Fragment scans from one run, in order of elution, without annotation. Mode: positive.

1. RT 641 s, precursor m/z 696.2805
147.1141; 5 | 203.0711; 5 | 242.0458; 10 | 284.0559; 48 | 285.0552; 15 | 296.0906; 7 | 297.0695; 6 | 298.0704; 15 | 310.0726; 10 | 322.1059; 18 | 323.1121; 8 | 324.0877; 34 | 338.1017; 21 | 339.1085; 37 | 340.1165; 11 | 458.1259; 17 | 486.1154; 10 | 496.3037; 11 | 560.1537; 16 | 561.1583; 7 | 694.4075; 5 | 696.2795; 100

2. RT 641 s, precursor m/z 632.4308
107.0834; 9 | 121.0287; 40 | 122.0588; 10 | 150.0530; 7 | 161.1310; 11 | 163.1477; 14 | 166.0496; 100 | 167.0549; 8 | 189.0537; 11 | 201.1609; 10 | 217.1587; 9 | 233.1923; 10 | 313.1460; 12 | 328.1898; 30 | 396.2522; 59 | 397.2569; 21 | 405.3007; 77 | 406.3024; 14 | 575.3931; 7 | 629.3984; 11 | 630.3982; 10 | 632.4330; 90

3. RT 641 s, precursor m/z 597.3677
81.0690; 8 | 105.0641; 9 | 107.0462; 9 | 146.0627; 9 | 159.1173; 9 | 161.1330; 12 | 165.0514; 7 | 165.0883; 9 | 173.1364; 9 | 175.0426; 8 | 181.0837; 9 | 203.0675; 7 | 217.1167; 7 | 245.0833; 8 | 265.0874; 7 | 266.0957; 10 | 283.0548; 9 | 349.1564; 7 | 367.1454; 12 | 595.2981; 19 | 595.3358; 18 | 597.3671; 100

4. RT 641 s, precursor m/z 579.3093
121.0268; 1 | 147.0441; 9 | 166.0855; 1 | 189.0539; 2 | 203.0660; 1 | 205.1282; 1 | 221.0967; 1 | 256.2381; 1 | 265.0399; 1 | 265.0816; 17 | 266.0854; 3 | 273.0523; 1 | 317.2105; 1 | 321.0247; 1 | 322.1564; 1 | 337.2079; 2 | 349.1417; 3 | 562.2794; 1 | 576.3603; 1 | 576.5069; 1 | 577.3860; 2 | 579.3079; 100

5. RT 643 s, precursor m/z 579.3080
101.0642; 1 | 121.0277; 1 | 147.0437; 1 | 245.0793; 1 | 265.0848; 11 | 266.0876; 2 | 267.0877; 1 | 337.2167; 1 | 349.1395; 3 | 350.1398; 1 | 353.2961; 1 | 559.3196; 1 | 559.4279; 1 | 579.3083; 100

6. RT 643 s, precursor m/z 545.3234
81.0697; 15 | 97.1025; 16 | 147.0403; 9 | 157.0186; 11 | 173.0615; 10 | 174.0246; 8 | 195.0656; 10 | 199.0229; 8 | 209.0917; 10 | 211.0653; 10 | 252.1741; 19 | 267.0635; 84 | 268.0606; 15 | 269.0703; 8 | 273.0614; 26 | 340.1106; 9 | 359.1222; 9 | 385.1560; 17 | 529.3397; 8 | 543.2559; 13 | 543.4446; 8 | 545.3267; 100

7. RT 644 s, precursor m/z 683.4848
123.0820; 8 | 161.1336; 23 | 202.0632; 8 | 229.0753; 9 | 277.1759; 10 | 286.2243; 8 | 311.1390; 11 | 338.1013; 13 | 345.1266; 12 | 349.1938; 8 | 361.2417; 10 | 381.2107; 8 | 412.6838; 8 | 473.3056; 10 | 479.2918; 8 | 506.4666; 9 | 581.4144; 30 | 582.4194; 29 | 583.4271; 8 | 668.5106; 17 | 681.4601; 8 | 683.4800; 100

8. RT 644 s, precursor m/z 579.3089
121.0275; 3 | 123.0408; 1 | 167.0509; 1 | 245.0743; 1 | 265.0843; 14 | 266.0875; 2 | 267.1092; 1 | 273.0605; 1 | 321.1426; 1 | 337.2098; 2 | 338.2119; 1 | 349.1428; 2 | 354.1357; 1 | 397.2560; 1 | 398.2602; 1 | 399.2543; 1 | 576.3954; 1 | 576.4338; 1 | 577.2924; 1 | 577.3567; 1 | 577.4031; 2 | 579.3090; 100

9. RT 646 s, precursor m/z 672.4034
119.0862; 20 | 121.1006; 5 | 159.1147; 5 | 177.1265; 5 | 208.1149; 5 | 212.1064; 5 | 220.1127; 6 | 222.0893; 4 | 252.1774; 5 | 345.2400; 6 | 346.2176; 18 | 349.1484; 5 | 376.2714; 9 | 410.2931; 4 | 428.2930; 25 | 429.2990; 7 | 430.3108; 100 | 431.3118; 30 | 432.3126; 6 | 669.4161; 8 | 669.4568; 5 | 672.4022; 11

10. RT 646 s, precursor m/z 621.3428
120.0834; 12 | 121.0311; 13 | 128.0665; 12 | 204.0867; 18 | 211.0987; 12 | 217.1207; 23 | 222.0954; 11 | 245.1565; 11 | 257.0799; 12 | 257.2235; 12 | 267.0691; 27 | 299.1995; 14 | 311.1284; 14 | 315.1917; 12 | 377.2619; 29 | 378.2740; 15 | 379.2740; 14 | 397.3870; 22 | 550.2333; 13 | 582.4303; 24 | 619.4473; 27 | 621.3474; 100

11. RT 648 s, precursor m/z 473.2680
161.1308; 6 | 183.0793; 4 | 189.0561; 6 | 201.0536; 4 | 203.0346; 6 | 211.0740; 4 | 215.0340; 5 | 217.0474; 5 | 229.0885; 4 | 242.0903; 7 | 243.0647; 3 | 243.1031; 6 | 257.0799; 14 | 259.0964; 10 | 260.0965; 3 | 271.0967; 8 | 273.0582; 4 | 313.1434; 100 | 314.1477; 20 | 417.2083; 17 | 418.2141; 7 | 473.2690; 52

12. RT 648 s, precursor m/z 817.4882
109.1029; 4 | 159.1165; 4 | 175.0396; 8 | 185.1330; 5 | 187.0389; 8 | 187.0761; 4 | 187.1478; 4 | 189.1628; 4 | 229.0861; 100 | 230.0898; 14 | 250.1575; 4 | 252.1748; 5 | 313.2509; 4 | 335.1221; 4 | 451.3212; 8 | 452.3154; 4 | 495.2566; 11 | 496.2512; 4 | 553.4033; 4 | 571.3998; 6 | 800.4981; 4 | 815.5234; 6

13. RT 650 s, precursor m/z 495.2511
265.0844; 2 | 266.0943; 1 | 335.1268; 25 | 336.1284; 8 | 337.1280; 1 | 455.2870; 1 | 493.3519; 1 | 495.2509; 100

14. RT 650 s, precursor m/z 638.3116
107.0844; 4 | 121.0275; 4 | 133.0515; 4 | 161.0958; 8 | 161.1337; 3 | 163.1482; 5 | 166.0502; 6 | 175.0385; 13 | 181.0884; 4 | 187.0398; 12 | 187.0768; 15 | 203.0701; 68 | 204.0733; 4 | 216.1030; 10 | 217.1112; 3 | 232.0971; 82 | 233.1014; 10 | 245.0811; 5 | 394.2395; 100 | 395.2413; 35 | 635.3693; 4 | 638.3134; 52

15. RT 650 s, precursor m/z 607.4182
117.0346; 13 | 140.0683; 5 | 145.0294; 24 | 161.0965; 6 | 177.0556; 100 | 178.0577; 9 | 179.1141; 8 | 189.0881; 5 | 217.1212; 13 | 218.1276; 7 | 257.2292; 4 | 310.1044; 10 | 338.1036; 14 | 339.1137; 5 | 345.2373; 5 | 349.1353; 11 | 367.1433; 4 | 411.2494; 4 | 451.1711; 4 | 589.4065; 6 | 590.4297; 4 | 605.3618; 9

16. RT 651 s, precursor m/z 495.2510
181.0877; 1 | 192.0605; 1 | 213.0472; 1 | 243.0646; 1 | 250.1544; 1 | 265.0846; 4 | 266.0885; 1 | 267.1029; 1 | 268.1023; 1 | 273.0853; 1 | 288.0069; 1 | 293.1708; 1 | 335.1253; 22 | 336.1280; 5 | 337.1286; 1 | 403.2100; 1 | 457.3141; 1 | 493.2447; 1 | 493.3604; 2 | 493.4102; 1 | 493.6832; 1 | 495.2503; 100

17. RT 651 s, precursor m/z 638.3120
121.0271; 7 | 122.0592; 7 | 161.1327; 6 | 163.1491; 6 | 166.0505; 8 | 175.0384; 20 | 187.0356; 8 | 187.0753; 15 | 188.0764; 8 | 203.0700; 80 | 204.0753; 14 | 232.0961; 74 | 233.1006; 22 | 245.0813; 7 | 337.1783; 9 | 394.2379; 100 | 395.2408; 29 | 396.2518; 7 | 425.2139; 4 | 449.3848; 4 | 635.3701; 8 | 638.3088; 54

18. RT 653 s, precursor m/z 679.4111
121.0276; 17 | 166.0514; 5 | 168.0807; 5 | 179.0688; 4 | 180.0818; 8 | 181.0889; 66 | 182.0925; 12 | 189.0909; 5 | 196.1126; 66 | 197.1163; 11 | 210.1287; 6 | 220.0916; 6 | 229.0859; 6 | 240.1402; 4 | 266.1523; 8 | 267.1543; 4 | 303.1524; 3 | 330.1507; 4 | 482.2831; 5 | 603.3564; 6 | 677.4603; 6 | 679.4110; 100

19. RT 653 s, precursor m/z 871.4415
143.0077; 13 | 191.1068; 19 | 265.0843; 33 | 291.0979; 100 | 292.1062; 11 | 319.0917; 11 | 400.1256; 15 | 439.1176; 68 | 440.1167; 21 | 459.2162; 54 | 460.2256; 19 | 461.2344; 19 | 507.1772; 10 | 508.1867; 82 | 509.1875; 31 | 510.1910; 14 | 537.1897; 27 | 619.2647; 39 | 620.2711; 16 | 621.2770; 10 | 703.3311; 20 | 704.3264; 15

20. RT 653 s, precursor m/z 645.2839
161.1385; 14 | 189.0569; 24 | 201.0933; 19 | 229.0868; 13 | 243.1021; 15 | 246.1157; 15 | 265.0829; 36 | 288.0870; 17 | 334.1196; 39 | 335.1245; 17 | 341.2046; 13 | 403.1915; 38 | 404.1910; 21 | 464.3235; 19 | 626.4052; 12 | 627.4693; 13 | 642.4208; 39 | 642.9172; 41 | 643.3375; 21 | 643.4192; 26 | 643.4428; 23 | 645.2881; 100

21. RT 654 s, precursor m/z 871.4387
191.1009; 9 | 250.1600; 25 | 251.1599; 8 | 265.0832; 25 | 291.0990; 100 | 292.1011; 12 | 400.1251; 7 | 439.1146; 55 | 440.1172; 13 | 459.2148; 39 | 460.2190; 8 | 461.2289; 19 | 507.1738; 11 | 508.1880; 81 | 509.1913; 33 | 537.1901; 17 | 619.2699; 23 | 620.2681; 11 | 676.2949; 9 | 703.3276; 28 | 704.3240; 11 | 871.4376; 12

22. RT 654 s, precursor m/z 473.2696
161.1330; 4 | 175.0374; 4 | 187.0383; 3 | 203.0362; 5 | 215.0355; 7 | 215.0705; 6 | 217.0505; 4 | 229.0489; 4 | 229.0866; 4 | 243.1005; 3 | 245.0827; 3 | 257.0810; 14 | 259.0960; 7 | 271.0945; 12 | 272.1000; 3 | 313.1441; 100 | 314.1469; 22 | 315.1480; 3 | 417.2051; 11 | 418.2046; 6 | 471.2511; 26 | 473.2671; 42

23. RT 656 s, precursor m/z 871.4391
143.0096; 16 | 191.1081; 14 | 250.1594; 45 | 265.0835; 32 | 291.0997; 100 | 292.1007; 15 | 400.1276; 16 | 439.1138; 64 | 440.1152; 23 | 459.2140; 66 | 460.2172; 25 | 461.2259; 15 | 506.1629; 15 | 507.1771; 18 | 508.1854; 86 | 509.1885; 40 | 537.1888; 22 | 619.2710; 38 | 620.2707; 17 | 703.3238; 31 | 704.3258; 16 | 871.4323; 18

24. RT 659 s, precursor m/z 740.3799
161.1310; 12 | 166.0497; 38 | 169.1234; 28 | 175.0391; 12 | 203.0707; 48 | 204.0733; 13 | 250.1612; 58 | 252.0675; 13 | 304.2651; 100 | 305.2662; 15 | 306.2823; 61 | 307.2849; 31 | 335.2557; 22 | 337.2771; 42 | 352.1174; 20 | 396.2588; 12 | 419.3141; 41 | 496.3124; 48 | 497.3129; 24 | 501.2502; 38 | 502.2605; 53 | 740.3791; 77

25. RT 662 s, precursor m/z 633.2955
232.0993; 4 | 233.1178; 6 | 234.1253; 11 | 235.1344; 4 | 249.1517; 4 | 250.1587; 32 | 251.1628; 10 | 267.0540; 5 | 280.0627; 5 | 310.0688; 9 | 310.1062; 59 | 311.1116; 16 | 338.1022; 91 | 339.1052; 19 | 340.1170; 17 | 390.1331; 7 | 557.2025; 4 | 587.2529; 54 | 588.2581; 23 | 589.2650; 16 | 590.2731; 5 | 633.2957; 100

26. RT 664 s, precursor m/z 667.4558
161.1367; 6 | 175.0383; 4 | 217.1180; 4 | 243.1754; 9 | 265.0806; 4 | 279.1609; 5 | 313.1406; 4 | 328.1130; 4 | 333.2047; 24 | 335.2498; 4 | 345.2481; 9 | 346.2459; 8 | 349.1362; 6 | 389.2239; 4 | 390.2517; 5 | 428.2882; 9 | 507.1732; 12 | 606.3672; 5 | 664.4025; 5 | 664.4366; 5 | 665.4200; 9 | 667.4520; 100

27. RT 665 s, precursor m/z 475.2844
162.1371; 4 | 187.0381; 4 | 203.0318; 8 | 217.0477; 7 | 229.0836; 4 | 243.1043; 4 | 251.0661; 6 | 257.0807; 41 | 258.0835; 6 | 259.0972; 19 | 271.0950; 8 | 297.1135; 4 | 311.1249; 7 | 313.1434; 100 | 314.1477; 21 | 325.1458; 5 | 351.1571; 4 | 407.2171; 5 | 419.2193; 17 | 472.2547; 6 | 473.3985; 9 | 475.2855; 94

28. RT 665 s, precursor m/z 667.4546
125.0991; 3 | 203.1815; 3 | 217.1196; 3 | 229.0840; 4 | 239.0332; 3 | 265.0851; 5 | 329.1443; 4 | 333.2054; 7 | 334.2065; 3 | 335.2571; 3 | 345.2425; 13 | 361.2145; 3 | 389.2263; 6 | 427.2221; 5 | 428.2884; 7 | 484.2815; 3 | 507.1867; 3 | 598.3260; 4 | 664.4152; 5 | 664.4706; 5 | 665.3818; 3 | 667.4550; 100

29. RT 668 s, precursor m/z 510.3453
81.0704; 5 | 133.0885; 5 | 175.0354; 5 | 188.1108; 5 | 203.0738; 6 | 215.1774; 5 | 229.0513; 6 | 234.1199; 5 | 256.2644; 14 | 281.0776; 29 | 299.0910; 11 | 300.1007; 5 | 323.1456; 5 | 407.6857; 5 | 450.2278; 5 | 507.1306; 5 | 507.3337; 7 | 507.3795; 17 | 507.4338; 12 | 508.1830; 8 | 508.3762; 16 | 510.3452; 100

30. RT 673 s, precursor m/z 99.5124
78.9986; 10 | 83.9979; 15 | 88.0051; 38 | 89.0027; 13 | 97.0100; 100 | 97.0740; 10 | 98.0081; 21

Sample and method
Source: Citrus sinensis
MS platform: maXis 4G
Preparation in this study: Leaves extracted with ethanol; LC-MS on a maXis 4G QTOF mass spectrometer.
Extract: ethanol
Material: leaf
Method: maXis 4G LC-MS
Dataset: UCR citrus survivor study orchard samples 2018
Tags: citrus, greening, HLB, leaf, orchard, florida
Repository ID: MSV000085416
